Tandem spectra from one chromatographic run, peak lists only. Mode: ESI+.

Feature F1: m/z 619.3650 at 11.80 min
strong (>30%): 619.3619
medium (5-30%): 122.1077 441.2138 607.4375 175.1216 491.9280 132.1266 324.2313 447.2514 573.3525 617.4153 617.4805 163.1102 310.3129

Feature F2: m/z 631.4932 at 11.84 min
strong (>30%): 530.3724 474.3107 586.4343 475.3163
medium (5-30%): 587.4341 531.3737 530.4337 418.2445 532.3784 362.1886 419.2516 628.4536 629.0840 629.5778

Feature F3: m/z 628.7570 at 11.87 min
strong (>30%): 586.4393 587.4387 530.3742
medium (5-30%): 117.0906 186.1279 453.0809 493.0491 429.2870 313.1999 437.8011 200.9456 628.7634 177.0739 288.2014

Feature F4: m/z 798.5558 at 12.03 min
strong (>30%): 340.2639
medium (5-30%): 341.2695 214.1645 342.2442 363.1684 342.2785 340.2269 226.9529 343.2520 195.1359 199.1299 340.3267 230.2889 339.1407

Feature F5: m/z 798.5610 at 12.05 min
strong (>30%): 340.2644
medium (5-30%): 341.2703 340.2256 794.4942 296.1912 362.9262 288.8677 343.2535 342.2440 257.1643 766.2077 214.1634 660.9652 646.4899

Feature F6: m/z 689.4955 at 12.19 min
strong (>30%): 689.4941
medium (5-30%): 687.5435 687.6240 551.4987 332.3965 459.9351 681.7804 386.9323 321.2062 454.9606 671.8611 289.1026 469.3837 687.7001

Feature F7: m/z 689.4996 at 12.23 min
strong (>30%): 689.4996
medium (5-30%): 577.3757 578.3791 465.2466 577.4771 687.4435 528.5985 467.2613 419.3952 270.0445 485.3653
weak (<5%): 388.7590 578.4997 421.2536

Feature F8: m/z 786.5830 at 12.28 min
strong (>30%): 786.5867 784.5833
medium (5-30%): 784.7073 97.0650 278.2896 195.0693 226.9503 239.0590 87.1015 190.1283 99.0808 678.4480 201.1633 334.8856

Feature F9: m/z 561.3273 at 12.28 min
strong (>30%): 559.3892 559.5172 561.3259
medium (5-30%): 158.9637 123.1208 536.8708 502.3371 134.0190 135.0004 546.5546 157.1194 559.4581 161.0180 356.9745

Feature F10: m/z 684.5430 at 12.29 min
strong (>30%): 239.0562 257.0641 425.2497 295.1178 258.1884 242.2868 210.1196 179.1278 224.2027 617.0415 177.0559 221.0438 549.0858 516.8405

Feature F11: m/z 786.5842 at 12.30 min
strong (>30%): 786.5875
medium (5-30%): 784.5710 122.0949 176.0679 464.3342 332.2020 84.0396 492.3173 450.3015 517.3278 674.4474 349.8994 518.4587 672.4562

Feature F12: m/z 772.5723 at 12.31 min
strong (>30%): 772.5718 391.2857
medium (5-30%): 519.3525 486.7929 225.1528 151.1518 531.3522 286.1133 638.4667 258.2743 381.3427 715.5067 573.1652 307.1945

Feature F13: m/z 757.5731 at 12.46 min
strong (>30%): 757.5724
medium (5-30%): 645.4445 158.9631 691.5219 195.0025 359.0247 299.0606 281.0510 355.0622 352.9014 515.3846 223.0908 273.1271 225.0432

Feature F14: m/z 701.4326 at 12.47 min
strong (>30%): 701.4279 645.3673
medium (5-30%): 226.9517 698.4547 699.4396 151.0787 158.9627 520.3734 226.9911 216.9254 646.3749 203.1276 219.1181 618.9590

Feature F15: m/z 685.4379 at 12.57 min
strong (>30%): 577.3646 685.4304 683.4390 628.8918 216.9214 241.0665 224.0736
medium (5-30%): 90.9781 117.0925 239.0536 295.1156 242.9152 259.0751 287.0041

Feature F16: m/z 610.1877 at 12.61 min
strong (>30%): 355.0735 356.0732 239.0979 221.0836 285.0137 418.9981 357.0684
medium (5-30%): 299.0641 149.0461 281.0530 176.0685 286.0129 303.0153 287.0468

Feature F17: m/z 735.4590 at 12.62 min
strong (>30%): 735.4629
medium (5-30%): 226.9506 362.9348 190.9356 409.2761 475.0119 166.0902 712.9723 731.5478 534.9855 268.9616 674.5642 378.3070 438.2947

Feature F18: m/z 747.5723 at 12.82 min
strong (>30%): 747.5702
medium (5-30%): 745.5604 515.0011 537.3939 331.2349 473.3814 516.3690 585.7736 648.3742 186.1197 610.9071 283.1682 347.0081 612.4017

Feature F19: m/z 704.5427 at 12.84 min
strong (>30%): 322.1670 592.4239 434.2863 350.1618 591.3905 435.2912 324.1745 323.1685 462.2832 592.3863 272.1335 304.1529 406.3592 245.1163

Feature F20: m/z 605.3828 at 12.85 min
strong (>30%): 537.3930 603.4102 538.3990
medium (5-30%): 299.0848 539.3989 603.5080 518.4536 285.0111 541.9525 177.1163 532.5070 548.4601 557.3648 603.5593

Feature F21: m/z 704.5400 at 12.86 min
strong (>30%): 350.1577 286.1440 351.1632 462.2859 591.3802 245.1189 304.1561 322.1672 281.1384 533.3285 463.2968 190.1238 334.1575 263.1307

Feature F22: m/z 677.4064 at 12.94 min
strong (>30%): 607.3925 495.2654 677.4074 551.3328 663.4524 552.3319
medium (5-30%): 664.4478 608.3978 439.2038 537.3979 496.2708 539.3922 134.0210 117.0928

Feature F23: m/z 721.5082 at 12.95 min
strong (>30%): 685.4380
medium (5-30%): 226.9504 663.4431 578.5338 719.5624 577.5255 551.3421 686.4233 495.2677 664.4535 719.4667 607.3850 472.3054 134.0279

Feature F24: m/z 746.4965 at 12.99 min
strong (>30%): 607.3926 663.4561 551.3314 495.2695 608.3993 552.3401 664.4587
medium (5-30%): 496.2736 685.4422 553.3431 84.0432 233.1796 538.4261 311.2822

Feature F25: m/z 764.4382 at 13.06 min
strong (>30%): 102.1107 104.0910
medium (5-30%): 607.2831 762.7499 101.0505 552.3173 495.1811 101.0741 86.0557 663.3372 98.0776 62.9694 102.1320 105.0911

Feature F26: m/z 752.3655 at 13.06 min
strong (>30%): 685.3140 686.3196 607.2829 663.3443
medium (5-30%): 495.1736 551.2269 609.2881 685.4376 86.0834 687.3109 608.2822 287.1323 145.0623 648.2291

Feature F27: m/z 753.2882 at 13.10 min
strong (>30%): 685.3130 686.3152 88.0985 663.3279
medium (5-30%): 607.2788 685.4040 664.3397 608.2856 609.2804 551.2251 495.7312 685.2237 726.3188 666.3788

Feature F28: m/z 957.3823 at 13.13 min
strong (>30%): 226.9518
medium (5-30%): 228.9575 685.4282 686.4368 294.9379 100.0443 299.1414 319.2283 123.1069 953.6543 295.9568 158.9626 537.3977 184.8902

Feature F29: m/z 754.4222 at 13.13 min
strong (>30%): 685.4348 686.4381
medium (5-30%): 608.3943 495.2617 687.4368 552.3455 467.1296 663.4471 511.3433 158.9955 88.0778 346.8740 90.9781 688.4553

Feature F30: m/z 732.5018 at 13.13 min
strong (>30%): 687.4417 688.4431
medium (5-30%): 686.4340 689.4421 607.3936 689.5519 608.3885 688.2057 226.9564
weak (<5%): 404.1974 685.4226 687.5749 687.2621 164.0075

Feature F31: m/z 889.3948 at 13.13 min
strong (>30%): 226.9567 158.9629 685.4389
medium (5-30%): 686.4323 764.5203 230.1364 81.0344 90.9770 687.4519 229.9891 829.8271 638.9366 230.9820 229.1028

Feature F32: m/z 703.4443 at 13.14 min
strong (>30%): 701.4098 551.3270 226.9549 607.3899 495.2700 663.4509
medium (5-30%): 462.2964 362.9376 200.9567 452.7801 286.1462 439.2022 686.4413 350.1747

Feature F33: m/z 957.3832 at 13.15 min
strong (>30%): 226.9504 685.4337
medium (5-30%): 158.9651 227.9535 294.9383 252.8817 830.8824 158.9857 296.1728 687.4385 301.9067 367.6891 184.8881 203.1296

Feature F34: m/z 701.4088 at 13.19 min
strong (>30%): 226.9514
medium (5-30%): 294.9415 158.9638 362.9272 227.9521 177.1187 701.4124 430.9159 311.0558 109.1006 371.1622 90.9781 515.8220 591.3915

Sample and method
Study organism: Homo sapiens
Acquired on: maXis
Preparation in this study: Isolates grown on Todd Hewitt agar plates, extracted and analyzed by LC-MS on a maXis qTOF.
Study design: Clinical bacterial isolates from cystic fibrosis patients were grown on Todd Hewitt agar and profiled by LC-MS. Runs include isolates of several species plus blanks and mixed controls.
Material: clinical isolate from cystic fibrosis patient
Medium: Todd Hewitt agar
Title: CF Strains Todd Hewitt Agar
Keywords: Cystic fibrosis, bacterial isolates
